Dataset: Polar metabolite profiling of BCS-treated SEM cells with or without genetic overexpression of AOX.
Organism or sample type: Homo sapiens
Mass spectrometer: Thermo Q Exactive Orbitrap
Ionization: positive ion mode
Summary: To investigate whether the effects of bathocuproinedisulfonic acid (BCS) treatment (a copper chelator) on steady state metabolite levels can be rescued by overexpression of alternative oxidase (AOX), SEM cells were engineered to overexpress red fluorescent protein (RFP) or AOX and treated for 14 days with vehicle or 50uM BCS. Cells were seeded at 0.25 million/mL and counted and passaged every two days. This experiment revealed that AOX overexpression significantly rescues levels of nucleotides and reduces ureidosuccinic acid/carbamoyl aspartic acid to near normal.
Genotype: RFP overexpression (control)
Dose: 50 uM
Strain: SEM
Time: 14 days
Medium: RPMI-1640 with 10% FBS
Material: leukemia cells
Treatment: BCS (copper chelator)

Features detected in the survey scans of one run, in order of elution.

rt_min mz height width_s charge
7.51 453.172 6.2e4 9 -
7.51 400.241 5.4e4 25 -
7.51 299.111 4.2e4 44 -
7.53 444.148 4.2e5 12 1
7.53 399.144 3.9e5 12 -
7.53 262.091 2.4e5 14 -
7.53 389.117 1.7e5 12 1
7.53 129.091 1.4e5 14 -
7.53 155.070 1.2e5 23 -
7.53 150.076 1.0e5 18 -
7.53 98.077 7.0e4 12 -
7.53 233.134 6.3e4 6 -
7.53 137.059 6.2e4 15 -
7.53 210.100 4.4e4 20 -
7.53 270.085 3.9e4 8 -
7.56 173.081 4.8e5 14 -
7.56 212.102 4.7e5 15 1
7.56 194.112 1.5e5 14 -
7.56 129.065 1.0e5 31 -
7.56 257.089 9.0e4 14 -
7.56 91.054 8.2e4 40 -
7.56 170.081 7.7e4 15 -
7.56 182.072 7.7e4 12 -
7.56 183.077 7.3e4 15 -
7.56 256.078 6.6e4 12 -
7.56 430.238 5.5e4 9 -
7.56 431.382 5.1e4 53 -
7.56 192.122 4.1e4 9 -
7.56 230.174 3.8e4 32 -
7.56 208.169 3.8e4 17 -
7.58 122.081 3.8e5 12 -
7.58 189.087 1.8e5 14 -
7.58 252.107 1.7e5 65 -
7.58 177.159 1.6e5 32 -
7.58 160.096 1.1e5 48 -
7.58 142.086 9.2e4 53 -
7.58 575.126 8.4e4 8 -
7.58 188.128 6.5e4 42 -
7.58 139.111 6.4e4 54 -
7.58 428.091 5.9e4 11 -
